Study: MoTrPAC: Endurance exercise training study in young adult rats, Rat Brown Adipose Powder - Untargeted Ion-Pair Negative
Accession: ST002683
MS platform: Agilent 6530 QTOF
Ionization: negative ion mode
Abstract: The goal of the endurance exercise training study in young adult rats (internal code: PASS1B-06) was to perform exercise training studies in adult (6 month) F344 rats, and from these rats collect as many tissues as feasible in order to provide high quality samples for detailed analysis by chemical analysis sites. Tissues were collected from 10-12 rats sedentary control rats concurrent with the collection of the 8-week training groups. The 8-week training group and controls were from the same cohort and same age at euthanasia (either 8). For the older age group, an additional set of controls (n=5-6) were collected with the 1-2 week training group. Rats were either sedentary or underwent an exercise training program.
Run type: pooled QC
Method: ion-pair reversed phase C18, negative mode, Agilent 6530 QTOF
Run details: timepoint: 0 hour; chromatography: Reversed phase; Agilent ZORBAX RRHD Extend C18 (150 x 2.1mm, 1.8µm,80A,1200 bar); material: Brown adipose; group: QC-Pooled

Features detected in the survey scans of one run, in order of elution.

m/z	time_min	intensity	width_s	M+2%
966.641	15.38	3.3e3	5	-
957.596	15.40	1.0e4	5	-
1058.604	15.40	8.9e3	5	20
903.182	15.40	6.1e3	7	-
988.160	15.40	4.4e3	7	-
979.578	15.40	4.3e3	4	-
363.221	15.40	3.0e3	5	-
645.276	15.40	2.8e3	4	-
1064.556	15.40	2.4e3	4	-
494.329	15.40	2.4e3	8	-
1078.669	15.42	1.1e4	6	19
818.204	15.42	9.1e3	7	9
1084.620	15.42	6.6e3	5	-
665.340	15.42	6.4e3	6	-
662.367	15.42	6.2e3	5	18
541.291	15.42	4.0e3	5	-
613.287	15.42	2.8e3	5	-
1104.684	15.43	7.4e3	5	25
1163.647	15.43	4.7e3	7	25
435.252	15.43	4.2e3	7	-
1169.598	15.43	3.9e3	5	-
1189.662	15.43	3.6e3	5	-
1073.136	15.43	3.1e3	7	-
630.378	15.43	2.2e3	5	-
923.247	15.45	1.1e4	6	-
774.565	15.45	8.1e3	5	19
1008.224	15.45	7.8e3	7	12
729.387	15.45	7.4e3	6	-
507.442	15.45	5.9e3	5	-
1093.201	15.45	5.0e3	6	-
748.549	15.45	4.4e3	5	-
633.354	15.45	3.7e3	6	-
1178.180	15.45	3.4e3	6	-
498.248	15.45	3.2e3	8	-
821.434	15.45	2.7e3	5	-
435.128	15.45	2.7e3	5	-
395.248	15.47	7.8e3	5	-
741.809	15.47	5.7e3	5	-
848.580	15.47	5.6e3	5	-
911.763	15.47	3.8e3	5	-
603.438	15.47	3.7e3	4	-
1052.335	15.47	3.4e3	10	31
420.198	15.47	3.0e3	6	-
417.223	15.47	2.5e3	6	-
511.305	15.48	5.4e3	5	-
826.787	15.48	4.8e3	5	-
822.570	15.48	3.9e3	4	-
655.474	15.48	3.9e3	4	-
677.456	15.48	3.8e3	4	-
996.742	15.48	2.8e3	5	-
494.214	15.48	2.7e3	6	-
315.233	15.48	2.2e3	4	-
413.291	15.50	7.6e3	4	-
1094.654	15.52	7.2e3	7	21
439.275	15.52	5.9e3	5	-
1120.667	15.52	4.8e3	6	22
1179.632	15.52	3.4e3	6	27
640.349	15.52	2.8e3	6	-
241.217	15.53	1.2e4	5	-
766.303	15.53	5.0e3	5	19
763.326	15.53	4.0e3	4	-
483.301	15.53	3.3e3	6	-
576.360	15.53	2.8e3	9	-
390.312	15.53	2.5e3	48	-
1109.187	15.55	8.6e3	8	16
1194.164	15.55	6.4e3	9	-
743.448	15.55	5.0e3	7	-
518.287	15.55	4.9e3	4	-
1058.592	15.55	4.9e3	5	-
499.279	15.55	3.3e3	5	-
1143.570	15.55	2.6e3	5	-
529.434	15.55	2.5e3	6	-
740.473	15.55	2.4e3	6	-
606.239	15.57	6.2e3	6	-
776.195	15.57	3.8e3	7	-
527.328	15.57	3.8e3	5	-
861.171	15.57	3.2e3	5	-
538.351	15.58	9.5e3	6	-
470.214	15.58	7.8e3	5	-
798.566	15.58	5.5e3	6	-
485.144	15.58	5.5e3	5	39
467.240	15.58	5.2e3	5	-
691.216	15.58	5.2e3	6	-
782.569	15.58	3.0e3	4	-
824.587	15.58	2.9e3	5	-
711.283	15.58	2.5e3	6	-
714.433	15.58	2.4e3	4	-
626.307	15.58	2.4e3	7	-
609.352	15.60	6.7e3	5	-
737.488	15.60	4.6e3	6	-
796.261	15.60	2.9e3	5	-
504.310	15.60	2.9e3	7	-
606.379	15.60	2.9e3	5	-
708.398	15.60	2.7e3	6	-
551.273	15.60	2.5e3	4	-
466.295	15.62	7.6e3	6	-
631.260	15.62	7.4e3	5	-
801.216	15.62	4.3e3	5	-
594.342	15.62	3.8e3	5	-
520.313	15.62	2.9e3	9	-
971.172	15.62	2.5e3	5	-
358.296	15.62	2.4e3	5	-
605.455	15.63	7.5e3	3	-
716.237	15.63	5.5e3	6	-
475.246	15.63	4.4e3	6	-
544.283	15.63	4.1e3	56	-
886.194	15.63	2.8e3	6	-
560.225	15.63	2.4e3	5	-
547.277	15.65	8.7e3	6	-
656.315	15.65	7.1e3	7	-
632.257	15.65	6.9e3	7	-
717.234	15.65	6.3e3	7	-
826.270	15.65	6.2e3	9	13
802.212	15.65	5.3e3	7	-
911.247	15.65	5.2e3	6	-
887.189	15.65	4.9e3	7	-
741.291	15.65	3.8e3	7	-
596.282	15.65	3.7e3	5	-
1081.202	15.65	3.4e3	7	-
972.166	15.65	2.7e3	7	-
461.144	15.67	1.2e4	6	33
663.458	15.67	1.0e4	5	13
449.188	15.67	9.3e3	6	-
443.239	15.67	9.2e3	7	-
788.581	15.67	8.8e3	5	-
666.433	15.67	8.0e3	5	-
765.274	15.67	3.3e3	6	-
996.224	15.67	3.2e3	7	-
534.166	15.67	2.9e3	5	-
1057.144	15.67	2.5e3	6	-
458.170	15.67	2.5e3	7	-
1166.179	15.67	2.3e3	8	-
883.677	15.68	6.9e3	5	-
680.297	15.68	5.5e3	6	-
609.527	15.68	4.7e3	6	-
774.565	15.68	4.3e3	5	-
528.217	15.68	3.8e3	5	-
384.237	15.68	2.5e3	4	-
911.764	15.70	1.0e4	21	-
416.283	15.70	3.3e3	6	-
868.063	15.70	3.1e3	20	-
566.102	15.70	2.9e3	23	-
567.342	15.70	2.8e3	8	-
953.040	15.70	2.8e3	20	-
1122.995	15.70	2.7e3	19	-
1038.018	15.70	2.6e3	21	-
996.742	15.72	1.1e4	18	-
1081.718	15.72	8.6e3	18	-
231.943	15.72	6.2e3	23	-
631.471	15.72	5.2e3	4	-
401.898	15.73	1.1e4	23	-
316.921	15.73	7.0e3	22	-
597.351	15.73	2.3e3	5	-
411.252	15.75	1.2e4	5	-
543.341	15.75	1.2e4	6	-
565.287	15.75	8.7e3	6	-
650.264	15.75	4.3e3	5	-
384.312	15.75	4.1e3	5	-
805.440	15.75	3.9e3	5	-
735.242	15.75	3.7e3	5	-
387.287	15.75	3.0e3	6	-
820.219	15.75	2.7e3	5	-
681.485	15.75	2.5e3	4	-
802.597	15.75	2.3e3	6	-
852.611	15.77	5.7e3	4	-
706.311	15.77	2.8e3	6	-
1095.217	15.78	1.0e4	9	16
1108.715	15.78	7.4e3	5	-
667.354	15.78	6.0e3	7	-
1193.691	15.78	5.0e3	5	-
664.381	15.78	5.0e3	5	-
540.366	15.78	4.6e3	7	-
450.300	15.78	3.1e3	6	-
464.288	15.78	2.3e3	9	-
1180.194	15.82	8.1e3	9	14
349.237	15.82	2.8e3	5	-
495.139	15.82	2.3e3	23	-
974.385	15.83	5.2e3	5	-
390.311	15.83	3.5e3	21	-
596.355	15.83	3.2e3	7	-
1059.361	15.83	2.2e3	7	-
569.358	15.85	6.5e3	8	-
826.786	15.87	1.2e4	21	-
602.348	15.87	9.5e3	5	17
610.372	15.87	7.9e3	7	20
566.383	15.87	2.9e3	6	-
701.400	15.87	2.9e3	5	-
651.077	15.87	2.8e3	9	-
715.415	15.88	9.5e3	5	17
1166.696	15.88	6.5e3	20	-
712.438	15.88	2.9e3	7	-
755.446	15.88	2.9e3	6	-
250.145	15.90	4.8e3	6	-
481.124	15.90	2.2e3	25	-
744.287	15.92	8.8e3	5	-
829.265	15.92	7.5e3	5	-
390.227	15.92	7.5e3	5	-
387.252	15.92	5.3e3	6	-
494.299	15.92	5.3e3	71	-
914.243	15.92	5.3e3	4	-
999.220	15.92	4.8e3	4	-
1054.350	15.92	4.8e3	6	30
1084.198	15.92	3.6e3	4	-
1169.173	15.92	2.9e3	4	-
388.255	15.92	2.4e3	5	-
905.197	15.93	1.1e4	4	-
990.174	15.93	7.7e3	4	-
1075.152	15.93	5.5e3	4	-
1160.131	15.93	5.0e3	4	-
489.356	15.93	4.3e3	5	-
571.356	15.93	3.4e3	5	-
205.083	15.93	2.4e3	7	-
961.626	15.95	9.8e3	5	-
486.380	15.95	7.6e3	7	-
970.670	15.95	5.2e3	4	-
983.609	15.95	5.0e3	4	-
543.306	15.97	8.7e3	5	-
1173.628	15.97	6.7e3	4	27
1075.713	15.97	4.3e3	5	29
828.611	15.97	3.9e3	10	-
647.292	15.97	3.8e3	6	-
644.319	15.97	3.0e3	6	-
415.307	15.98	1.1e4	4	-
437.268	15.98	5.3e3	8	-
500.264	15.98	4.0e3	7	-
568.363	16.00	9.9e3	6	-
1190.719	16.00	6.3e3	6	25
749.359	16.00	5.4e3	7	-
746.385	16.00	4.8e3	5	-
752.332	16.00	4.7e3	12	-
1187.743	16.00	3.8e3	5	-
355.264	16.02	1.1e4	5	-
558.332	16.02	4.9e3	10	-
834.531	16.03	4.1e3	12	-
848.547	16.03	2.7e3	13	-
293.248	16.03	2.6e3	5	-
391.251	16.05	2.3e3	5	-
506.326	16.07	6.7e3	6	-
1056.818	16.07	4.5e3	5	-
945.577	16.07	3.3e3	5	24
630.387	16.07	2.6e3	7	-
419.240	16.08	9.9e3	7	-
615.457	16.08	9.0e3	5	-
618.433	16.08	5.2e3	5	-
425.188	16.08	4.9e3	6	-
608.394	16.08	4.4e3	7	18
811.677	16.08	4.3e3	6	-
434.168	16.08	2.5e3	8	-
948.552	16.08	2.3e3	7	-
437.143	16.10	6.0e3	8	62
549.343	16.10	4.5e3	5	-
504.217	16.10	2.6e3	8	-
1180.195	16.12	9.8e3	13	14
611.367	16.12	8.8e3	5	-
537.488	16.15	9.0e3	6	-
559.470	16.15	6.8e3	4	10
130.944	16.15	4.9e3	57	-
413.267	16.18	7.9e3	6	-
854.628	16.18	5.0e3	6	-
732.454	16.18	4.6e3	6	16
669.461	16.18	4.0e3	6	-
613.526	16.18	3.7e3	4	-
451.204	16.20	9.8e3	7	-
670.463	16.20	9.3e3	6	15
463.161	16.20	9.3e3	7	-
889.724	16.20	5.9e3	5	-
889.590	16.20	4.2e3	5	-
886.613	16.20	4.2e3	5	23
530.233	16.20	3.6e3	7	-
533.208	16.20	3.5e3	6	-
939.741	16.20	2.8e3	4	-
445.255	16.22	1.2e4	7	-
667.489	16.22	9.8e3	5	-
611.543	16.22	5.1e3	8	-
465.156	16.22	4.5e3	7	-
460.186	16.22	2.4e3	8	45
536.182	16.22	2.3e3	7	-
771.480	16.23	3.2e3	9	-
549.293	16.28	1.0e4	6	-
634.271	16.28	6.5e3	6	-
578.351	16.28	5.5e3	6	14
889.205	16.28	4.2e3	6	-
974.182	16.28	3.8e3	6	-
1059.158	16.28	2.8e3	6	-
546.317	16.28	2.6e3	4	-
1144.137	16.28	2.3e3	5	-
719.249	16.30	6.4e3	6	-
804.226	16.30	5.8e3	6	-
868.064	16.31	3.5e3	41	-
373.296	16.33	4.2e3	5	-
351.252	16.33	3.2e3	7	-
495.140	16.33	2.9e3	53	-
354.226	16.33	2.6e3	5	-
1166.697	16.35	8.0e3	79	-
410.162	16.35	3.8e3	83	-
1081.720	16.36	1.0e4	65	-
569.358	16.36	4.0e3	8	-
492.320	16.40	3.9e3	16	-
708.328	16.40	3.6e3	6	-
953.041	16.40	3.2e3	71	-
391.290	16.40	2.7e3	5	-
1124.209	16.40	2.3e3	13	-
444.316	16.41	3.5e3	7	-
604.365	16.41	3.1e3	5	-
443.248	16.41	2.8e3	7	-
566.102	16.41	2.8e3	22	-
596.393	16.43	8.1e3	8	-
392.242	16.43	6.9e3	6	-
386.328	16.43	5.3e3	5	-
684.346	16.43	4.7e3	7	-
854.301	16.43	3.4e3	7	-
467.287	16.43	3.0e3	8	-
769.324	16.43	2.9e3	7	-
939.279	16.43	2.7e3	8	-
389.267	16.45	7.5e3	6	-
954.256	16.46	2.8e3	12	-
352.245	16.46	2.6e3	66	-
861.507	16.46	2.3e3	4	-
357.281	16.48	4.5e3	7	-
852.543	16.48	3.2e3	16	-
848.562	16.50	3.0e3	8	-
351.252	16.53	5.2e3	5	-
354.226	16.53	3.8e3	5	-
494.327	16.55	2.9e3	13	-
748.486	16.56	3.8e3	11	-
445.369	16.56	3.7e3	6	-
772.514	16.56	2.7e3	16	-
851.540	16.58	8.8e3	33	-
848.552	16.60	3.2e3	7	-
568.397	16.60	3.0e3	7	-
877.556	16.60	2.4e3	51	-
571.373	16.61	4.7e3	8	-
572.313	16.61	3.0e3	8	-
545.282	16.71	2.7e3	23	-
818.589	16.71	2.4e3	25	-
848.534	16.73	3.3e3	6	-
936.518	16.75	4.2e3	65	-
544.280	16.76	6.0e3	23	-
62.991	16.76	2.6e3	10	-
821.034	16.76	2.2e3	68	-
415.326	16.78	2.3e3	8	-
333.280	16.80	8.0e3	6	-
806.291	16.81	9.0e3	6	-
1146.200	16.81	2.8e3	7	-
495.302	16.81	2.7e3	44	-
721.313	16.83	8.9e3	6	-
891.269	16.83	5.8e3	6	-
976.247	16.83	4.1e3	7	-
1061.223	16.83	3.0e3	6	-
633.362	16.85	2.6e3	6	-
368.241	16.85	2.6e3	7	-
369.300	16.86	3.0e3	8	-
580.381	16.86	2.7e3	9	-
484.277	16.90	3.4e3	11	-
613.383	16.91	8.5e3	7	-
662.352	16.91	3.5e3	6	-
610.409	16.91	3.4e3	8	-
313.169	16.91	3.0e3	108	-
577.375	16.93	8.8e3	7	14
494.329	17.00	2.4e3	31	-
923.506	17.01	1.1e4	7	20
359.295	17.01	4.9e3	6	-
945.488	17.01	3.3e3	7	-
465.175	17.03	9.0e3	8	44
674.495	17.03	6.9e3	6	-
463.289	17.03	6.3e3	7	-
532.248	17.03	3.9e3	6	-
983.817	17.03	3.7e3	9	-
447.270	17.05	1.2e4	8	-
671.521	17.05	9.6e3	6	-
453.220	17.05	6.9e3	8	-
613.559	17.05	5.8e3	9	-
1011.862	17.05	4.0e3	8	48
1029.875	17.05	3.9e3	9	50
895.771	17.05	3.7e3	6	-
535.222	17.05	2.7e3	7	-
462.200	17.05	2.5e3	9	-
529.273	17.05	2.5e3	7	-
615.535	17.11	5.9e3	5	-
572.312	17.11	4.5e3	10	-
564.344	17.11	3.0e3	5	-
593.551	17.13	6.6e3	5	-
977.913	17.15	9.3e3	7	36
668.403	17.15	5.1e3	7	-
1011.852	17.15	4.3e3	4	-
641.553	17.15	4.3e3	5	-
619.568	17.15	3.3e3	5	-
476.261	17.15	3.3e3	5	-
605.407	17.16	2.9e3	7	-
473.286	17.16	2.6e3	5	-
383.317	17.18	2.3e3	8	-
313.167	17.21	2.5e3	5	-
409.311	17.23	8.3e3	6	-
1030.467	17.23	2.8e3	6	-
945.488	17.25	5.9e3	6	-
410.314	17.25	3.9e3	6	-
946.503	17.25	3.2e3	5	-
373.311	17.26	3.1e3	8	-
734.621	17.26	2.9e3	22	-
606.380	17.28	9.6e3	7	17
446.330	17.28	4.5e3	7	-
590.446	17.28	2.5e3	7	-
684.397	17.30	7.7e3	6	-
621.400	17.30	7.2e3	6	16
477.306	17.31	2.6e3	10	-
938.624	17.31	2.4e3	27	-
472.346	17.35	6.4e3	7	-
798.531	17.41	2.3e3	25	-
839.488	17.43	3.8e3	5	-
335.295	17.45	4.5e3	6	-
836.548	17.46	2.3e3	11	-
305.023	17.48	2.5e3	9	-
